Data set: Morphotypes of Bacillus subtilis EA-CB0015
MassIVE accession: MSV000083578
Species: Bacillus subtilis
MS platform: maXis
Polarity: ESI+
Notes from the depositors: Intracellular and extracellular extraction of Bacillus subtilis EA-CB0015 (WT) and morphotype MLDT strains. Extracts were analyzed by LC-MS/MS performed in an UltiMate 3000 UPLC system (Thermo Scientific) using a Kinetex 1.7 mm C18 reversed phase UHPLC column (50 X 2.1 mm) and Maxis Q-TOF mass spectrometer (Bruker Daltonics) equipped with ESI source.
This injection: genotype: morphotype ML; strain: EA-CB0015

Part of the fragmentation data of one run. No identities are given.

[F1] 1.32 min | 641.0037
n	m/z (Th)	RA
1	183.153	139
2	197.098	148
3	284.101	160
4	287.948	150
5	333.100	146
6	397.169	129
7	428.178	141
8	491.155	137
9	505.208	139
10	519.990	154
11	599.973	131
12	602.030	1000
13	603.011	455
14	641.010	272

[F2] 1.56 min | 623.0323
n	m/z (Th)	RA
1	289.943	84
2	331.954	141
3	351.960	87
4	393.970	263
5	413.978	144
6	415.972	156
7	455.987	208
8	457.983	60
9	475.992	248
10	477.989	397
11	540.006	1000
12	541.009	124
13	558.016	333
14	623.032	896

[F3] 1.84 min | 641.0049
n	m/z (Th)	RA
1	110.067	57
2	126.054	57
3	197.090	76
4	203.103	69
5	258.981	59
6	268.161	65
7	306.849	65
8	359.105	61
9	477.984	61
10	562.022	107
11	602.022	1000
12	602.970	123
13	603.028	97
14	622.038	77

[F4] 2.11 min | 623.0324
n	m/z (Th)	RA
1	289.945	73
2	331.952	122
3	351.960	99
4	393.970	242
5	413.978	171
6	415.972	150
7	455.986	214
8	457.983	74
9	475.994	233
10	477.990	372
11	540.006	1000
12	541.008	133
13	558.017	351
14	623.032	886

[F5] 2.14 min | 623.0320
n	m/z (Th)	RA
1	289.943	71
2	331.954	145
3	351.959	93
4	393.971	255
5	413.977	142
6	415.972	140
7	455.986	212
8	457.983	65
9	475.993	261
10	477.989	358
11	540.007	1000
12	541.010	111
13	558.017	338
14	623.032	868

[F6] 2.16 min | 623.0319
n	m/z (Th)	RA
1	289.945	85
2	331.954	130
3	351.959	92
4	393.971	242
5	413.977	151
6	415.972	162
7	455.987	209
8	457.983	67
9	475.993	238
10	477.989	380
11	540.006	1000
12	541.008	115
13	558.017	307
14	623.032	940

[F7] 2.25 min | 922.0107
n	m/z (Th)	RA
1	285.122	20
2	301.072	198
3	302.086	19
4	303.082	24
5	304.261	18
6	385.150	18
7	452.251	23
8	622.036	31
9	628.797	18
10	789.950	38
11	790.002	28
12	808.632	18
13	857.391	19
14	922.011	1000

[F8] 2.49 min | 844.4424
n	m/z (Th)	RA
1	227.105	231
2	230.110	109
3	239.149	77
4	258.147	127
5	275.169	205
6	310.143	237
7	328.146	269
8	345.171	86
9	376.217	385
10	456.201	178
11	584.312	87
12	602.315	677
13	603.316	255
14	844.437	1000

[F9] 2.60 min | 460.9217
n	m/z (Th)	RA
1	110.073	241
2	129.101	531
3	147.084	142
4	148.080	154
5	169.102	155
6	171.112	151
7	187.149	194
8	215.140	378
9	226.118	189
10	229.156	1000
11	230.159	404
12	245.124	152
13	246.148	147
14	341.193	174

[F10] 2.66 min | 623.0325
n	m/z (Th)	RA
1	289.945	78
2	331.954	144
3	351.960	105
4	393.970	241
5	413.976	180
6	415.973	156
7	455.987	232
8	457.982	74
9	475.993	215
10	477.990	427
11	540.006	1000
12	541.009	119
13	558.016	353
14	623.031	868

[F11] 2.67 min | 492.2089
n	m/z (Th)	RA
1	120.079	96
2	136.076	115
3	156.137	121
4	184.072	175
5	185.093	105
6	202.080	152
7	212.103	99
8	229.154	96
9	230.084	102
10	247.115	95
11	255.140	96
12	263.138	1000
13	264.133	125
14	265.082	125

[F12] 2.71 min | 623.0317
n	m/z (Th)	RA
1	289.945	74
2	331.955	125
3	351.960	85
4	393.971	217
5	413.977	163
6	415.972	122
7	455.987	205
8	457.983	65
9	475.992	230
10	477.990	391
11	540.006	1000
12	541.008	134
13	558.017	345
14	623.033	867

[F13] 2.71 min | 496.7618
n	m/z (Th)	RA
1	110.072	162
2	129.105	132
3	141.068	134
4	183.151	1000
5	195.090	146
6	211.145	369
7	215.140	295
8	234.099	106
9	252.115	168
10	323.181	189
11	351.175	121
12	381.152	124
13	438.170	113
14	480.223	135

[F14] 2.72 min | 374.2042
n	m/z (Th)	RA
1	110.070	171
2	129.103	395
3	130.067	126
4	156.138	227
5	157.142	152
6	159.093	139
7	173.090	138
8	185.129	131
9	189.125	212
10	231.110	132
11	243.088	1000
12	244.134	251
13	245.112	127
14	285.088	131

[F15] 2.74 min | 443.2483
n	m/z (Th)	RA
1	110.074	124
2	136.080	141
3	155.083	138
4	180.103	146
5	183.145	136
6	185.055	143
7	185.092	200
8	213.092	129
9	215.140	150
10	229.128	161
11	229.155	1000
12	230.150	179
13	267.137	177
14	356.176	180

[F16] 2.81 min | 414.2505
n	m/z (Th)	RA
1	127.087	215
2	129.105	178
3	142.123	351
4	155.085	368
5	199.181	371
6	211.145	333
7	215.138	144
8	229.158	146
9	245.114	1000
10	246.116	140
11	263.137	172
12	322.186	185
13	383.279	456
14	384.278	198

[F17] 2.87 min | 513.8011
n	m/z (Th)	RA
1	155.118	207
2	156.079	234
3	169.134	287
4	171.113	409
5	197.129	355
6	212.139	200
7	213.161	193
8	226.159	271
9	228.136	353
10	229.158	294
11	254.150	1000
12	272.162	399
13	325.227	192
14	460.247	218

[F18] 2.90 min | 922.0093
n	m/z (Th)	RA
1	229.147	36
2	247.134	32
3	288.119	44
4	335.186	24
5	365.169	21
6	483.265	60
7	484.254	29
8	497.278	26
9	539.256	51
10	565.960	33
11	622.026	50
12	739.738	31
13	789.990	22
14	922.019	1000

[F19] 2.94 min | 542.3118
n	m/z (Th)	RA
1	143.119	1000
2	144.125	192
3	169.136	230
4	171.114	562
5	228.133	314
6	229.156	302
7	240.142	254
8	254.147	252
9	311.171	400
10	329.172	198
11	382.239	174
12	410.247	300
13	411.248	174
14	460.253	181

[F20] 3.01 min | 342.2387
n	m/z (Th)	RA
1	110.070	106
2	126.052	80
3	156.088	113
4	180.032	76
5	183.146	145
6	185.166	117
7	197.123	96
8	207.109	96
9	211.143	89
10	214.136	70
11	229.152	1000
12	230.112	70
13	230.161	96
14	255.174	83

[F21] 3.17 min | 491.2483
n	m/z (Th)	RA
1	129.100	71
2	136.075	174
3	159.088	123
4	166.087	126
5	183.151	69
6	185.092	178
7	186.094	69
8	195.073	74
9	197.087	76
10	213.092	102
11	263.098	98
12	263.141	1000
13	264.134	98
14	323.181	80

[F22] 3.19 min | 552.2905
n	m/z (Th)	RA
1	120.081	492
2	169.098	236
3	183.152	257
4	187.108	480
5	204.134	539
6	215.102	550
7	235.107	493
8	262.120	470
9	319.160	1000
10	326.170	211
11	377.142	323
12	432.244	215
13	529.297	980
14	530.302	299

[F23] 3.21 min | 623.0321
n	m/z (Th)	RA
1	289.943	72
2	331.955	118
3	351.958	105
4	393.971	231
5	413.977	140
6	415.971	141
7	455.988	205
8	457.982	62
9	475.993	227
10	477.990	348
11	540.007	1000
12	541.006	139
13	558.017	355
14	623.033	827

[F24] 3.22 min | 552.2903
n	m/z (Th)	RA
1	120.083	433
2	169.099	253
3	183.148	207
4	186.126	282
5	187.109	331
6	204.136	521
7	215.104	355
8	235.110	358
9	262.120	231
10	319.161	616
11	326.172	407
12	432.237	226
13	529.301	1000
14	530.306	271

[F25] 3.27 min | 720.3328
n	m/z (Th)	RA
1	193.085	248
2	214.085	195
3	250.107	211
4	256.145	531
5	284.141	850
6	341.157	462
7	428.193	273
8	436.179	184
9	512.206	168
10	533.237	1000
11	534.241	492
12	535.235	175
13	717.489	232
14	718.508	152

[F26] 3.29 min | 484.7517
n	m/z (Th)	RA
1	183.122	65
2	188.070	209
3	205.099	136
4	255.111	152
5	256.143	75
6	272.137	353
7	273.139	67
8	302.150	1000
9	303.151	128
10	369.182	70
11	395.203	63
12	412.234	131
13	440.227	143
14	441.225	81

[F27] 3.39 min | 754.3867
n	m/z (Th)	RA
1	141.103	172
2	169.098	327
3	200.149	112
4	245.093	250
5	262.123	185
6	263.135	132
7	283.138	1000
8	284.141	305
9	359.170	616
10	360.176	187
11	368.227	167
12	369.236	157
13	396.224	551
14	754.378	133

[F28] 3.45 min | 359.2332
n	m/z (Th)	RA
1	96.083	38
2	97.087	21
3	114.094	23
4	166.162	19
5	208.174	18
6	209.170	19
7	237.142	69
8	283.138	32
9	293.685	158
10	294.189	23
11	294.692	27
12	350.230	89
13	350.724	45
14	359.232	1000

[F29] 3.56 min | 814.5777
n	m/z (Th)	RA
1	814.363	6
2	814.577	1000

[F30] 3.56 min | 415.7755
n	m/z (Th)	RA
1	96.081	62
2	114.094	31
3	129.101	29
4	209.164	54
5	237.142	84
6	272.189	24
7	293.682	106
8	294.186	48
9	322.252	26
10	350.230	30
11	372.164	25
12	406.768	55
13	407.277	32
14	415.774	1000

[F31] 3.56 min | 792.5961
n	m/z (Th)	RA
1	114.091	38
2	209.162	152
3	228.159	41
4	322.250	132
5	340.270	35
6	341.245	34
7	435.335	87
8	454.327	41
9	548.413	38
10	661.502	52
11	662.513	46
12	774.579	260
13	775.592	126
14	792.599	1000

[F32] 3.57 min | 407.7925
n	m/z (Th)	RA
1	114.091	1000
2	115.100	170
3	136.075	59
4	188.074	68
5	227.173	90
6	228.146	67
7	229.157	106
8	294.118	73
9	341.240	72
10	342.242	62
11	383.050	64
12	399.793	70
13	406.218	89
14	407.793	78

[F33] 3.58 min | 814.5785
n	m/z (Th)	RA
1	158.085	5
2	166.093	6
3	212.092	6
4	302.156	7
5	310.979	6
6	384.827	6
7	401.168	7
8	622.021	8
9	658.920	5
10	677.974	5
11	794.605	5
12	814.577	1000

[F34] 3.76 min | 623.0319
n	m/z (Th)	RA
1	289.944	60
2	331.953	136
3	351.959	96
4	393.971	220
5	413.976	159
6	415.973	150
7	455.987	193
8	457.982	71
9	475.994	263
10	477.989	403
11	540.005	1000
12	541.008	115
13	558.018	342
14	623.032	829

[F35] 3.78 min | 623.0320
n	m/z (Th)	RA
1	289.942	78
2	331.955	131
3	351.960	94
4	393.970	239
5	413.977	147
6	415.972	128
7	455.988	191
8	457.981	62
9	475.994	239
10	477.988	374
11	540.006	1000
12	541.009	122
13	558.016	328
14	623.033	819

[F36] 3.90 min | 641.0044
n	m/z (Th)	RA
1	120.978	72
2	262.106	85
3	281.089	86
4	317.092	79
5	391.855	77
6	393.969	100
7	468.250	79
8	540.004	234
9	582.022	104
10	601.932	93
11	602.018	1000
12	602.100	75
13	603.028	72
14	637.972	76

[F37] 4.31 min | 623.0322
n	m/z (Th)	RA
1	289.944	71
2	331.953	135
3	351.958	86
4	353.956	71
5	393.970	216
6	413.976	164
7	415.974	135
8	455.988	209
9	475.993	220
10	477.989	394
11	540.006	1000
12	541.009	117
13	558.015	365
14	623.033	837

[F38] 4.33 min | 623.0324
n	m/z (Th)	RA
1	289.942	75
2	331.954	127
3	351.960	92
4	393.970	262
5	413.975	163
6	415.971	150
7	455.987	213
8	457.986	62
9	475.993	249
10	477.990	375
11	540.006	1000
12	541.009	121
13	558.015	310
14	623.031	842

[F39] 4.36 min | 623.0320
n	m/z (Th)	RA
1	289.943	69
2	331.955	143
3	351.960	86
4	373.963	59
5	393.970	233
6	413.977	180
7	415.971	142
8	455.987	215
9	475.993	242
10	477.989	470
11	540.005	1000
12	541.010	122
13	558.016	380
14	623.032	852

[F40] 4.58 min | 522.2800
n	m/z (Th)	RA
1	101.073	164
2	136.077	1000
3	137.081	230
4	184.071	117
5	184.206	747
6	209.189	266
7	212.104	275
8	233.093	132
9	250.123	191
10	261.089	199
11	278.113	159
12	299.133	167
13	313.246	137
14	392.161	182

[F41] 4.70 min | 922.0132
n	m/z (Th)	RA
1	200.109	24
2	266.962	27
3	268.089	24
4	301.074	28
5	356.180	25
6	579.861	22
7	622.028	22
8	677.980	54
9	708.931	22
10	713.972	23
11	789.992	45
12	791.038	27
13	841.746	21
14	922.011	1000

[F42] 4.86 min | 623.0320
n	m/z (Th)	RA
1	289.942	76
2	331.953	125
3	351.960	107
4	393.971	243
5	413.977	152
6	415.971	146
7	455.987	222
8	457.983	69
9	475.993	226
10	477.989	444
11	540.007	1000
12	541.010	116
13	558.016	341
14	623.032	888

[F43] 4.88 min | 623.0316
n	m/z (Th)	RA
1	289.945	92
2	331.954	122
3	351.960	86
4	393.971	242
5	413.975	150
6	415.971	179
7	455.987	204
8	457.983	65
9	475.994	226
10	477.989	405
11	540.006	1000
12	541.011	110
13	558.017	364
14	623.032	838

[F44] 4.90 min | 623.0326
n	m/z (Th)	RA
1	289.944	81
2	331.953	144
3	351.962	87
4	393.969	239
5	413.977	189
6	415.972	154
7	455.987	248
8	457.983	66
9	475.994	300
10	477.989	408
11	540.006	1000
12	541.009	115
13	558.017	339
14	623.032	874

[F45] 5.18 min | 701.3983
n	m/z (Th)	RA
1	102.056	385
2	115.089	552
3	169.133	120
4	187.146	169
5	198.123	338
6	226.120	1000
7	226.217	362
8	227.123	154
9	231.097	386
10	309.158	142
11	327.165	269
12	328.248	333
13	356.242	322
14	644.013	401

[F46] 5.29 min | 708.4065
n	m/z (Th)	RA
1	102.058	167
2	115.087	396
3	187.141	109
4	198.124	211
5	226.118	1000
6	227.120	106
7	231.099	267
8	240.231	329
9	244.132	105
10	327.165	199
11	342.266	168
12	370.261	372
13	371.263	103
14	558.292	144

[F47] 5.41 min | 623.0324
n	m/z (Th)	RA
1	289.943	72
2	331.953	122
3	351.959	107
4	393.970	255
5	413.976	168
6	415.973	170
7	455.988	176
8	457.984	76
9	475.995	245
10	477.989	404
11	540.007	1000
12	541.009	124
13	558.017	354
14	623.032	883

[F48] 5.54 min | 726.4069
n	m/z (Th)	RA
1	102.057	710
2	115.089	1000
3	187.145	210
4	226.119	689
5	244.125	154
6	254.247	919
7	356.282	444
8	357.283	211
9	384.275	555
10	385.279	181
11	520.335	205
12	534.764	161
13	535.276	231
14	726.398	294

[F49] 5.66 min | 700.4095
n	m/z (Th)	RA
1	102.057	273
2	115.089	715
3	169.132	151
4	187.144	139
5	198.124	293
6	226.119	1000
7	227.125	136
8	231.100	200
9	309.155	135
10	327.167	143
11	354.263	421
12	468.344	134
13	558.293	133
14	575.322	174

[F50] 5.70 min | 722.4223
n	m/z (Th)	RA
1	102.053	201
2	115.085	379
3	187.144	228
4	198.125	405
5	203.109	119
6	226.118	1000
7	227.123	112
8	231.097	203
9	268.262	218
10	327.167	206
11	370.292	149
12	371.291	111
13	398.291	344
14	399.302	126

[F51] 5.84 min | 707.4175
n	m/z (Th)	RA
1	102.057	212
2	115.088	660
3	187.145	186
4	198.125	296
5	226.118	1000
6	227.120	142
7	231.098	288
8	327.167	162
9	330.165	120
10	368.280	572
11	369.282	185
12	523.781	137
13	558.291	132
14	575.317	120

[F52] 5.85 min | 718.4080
n	m/z (Th)	RA
1	97.079	86
2	102.057	514
3	115.089	1000
4	187.144	161
5	198.126	246
6	226.119	709
7	328.168	104
8	368.281	348
9	369.283	135
10	482.348	90
11	504.345	206
12	505.350	81
13	534.777	85
14	718.404	341

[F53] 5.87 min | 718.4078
n	m/z (Th)	RA
1	102.057	855
2	115.088	730
3	116.088	105
4	187.147	237
5	198.122	183
6	208.107	200
7	226.119	1000
8	231.097	115
9	368.277	263
10	369.283	106
11	504.342	365
12	526.270	117
13	526.764	127
14	718.410	145

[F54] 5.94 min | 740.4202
n	m/z (Th)	RA
1	102.057	594
2	103.062	188
3	115.088	617
4	185.130	309
5	198.126	455
6	226.120	1000
7	230.113	176
8	282.278	265
9	384.301	323
10	412.264	148
11	412.306	436
12	526.264	132
13	534.779	142
14	548.363	227

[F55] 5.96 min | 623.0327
n	m/z (Th)	RA
1	289.943	90
2	331.952	120
3	351.959	91
4	393.970	230
5	413.976	175
6	415.974	168
7	455.986	227
8	457.983	71
9	475.994	222
10	477.989	418
11	540.006	1000
12	541.006	126
13	558.015	305
14	623.032	859

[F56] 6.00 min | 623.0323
n	m/z (Th)	RA
1	289.945	79
2	331.955	144
3	351.958	81
4	393.971	287
5	413.976	180
6	415.972	134
7	455.987	257
8	457.985	78
9	475.994	254
10	477.990	462
11	540.006	1000
12	541.007	121
13	558.018	405
14	623.033	917

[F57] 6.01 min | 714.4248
n	m/z (Th)	RA
1	102.056	117
2	115.089	420
3	187.149	203
4	198.126	240
5	213.083	118
6	226.118	1000
7	227.123	271
8	231.099	161
9	309.159	108
10	325.183	107
11	327.160	122
12	382.295	141
13	558.297	100
14	575.316	161

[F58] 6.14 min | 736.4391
n	m/z (Th)	RA
1	102.057	368
2	115.087	467
3	187.137	156
4	198.123	198
5	201.122	186
6	213.086	127
7	226.119	1000
8	227.125	166
9	231.094	283
10	296.291	173
11	309.155	227
12	398.334	209
13	426.324	225
14	575.328	196

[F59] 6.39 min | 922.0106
n	m/z (Th)	RA
1	250.906	29
2	269.177	43
3	301.141	685
4	302.152	64
5	407.268	31
6	437.325	30
7	534.845	29
8	644.000	33
9	922.013	1000

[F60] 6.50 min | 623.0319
n	m/z (Th)	RA
1	289.942	72
2	331.954	126
3	351.962	92
4	393.970	234
5	413.977	146
6	415.971	129
7	455.986	216
8	457.981	71
9	475.994	230
10	477.988	336
11	540.004	1000
12	541.010	118
13	558.016	294
14	623.031	751
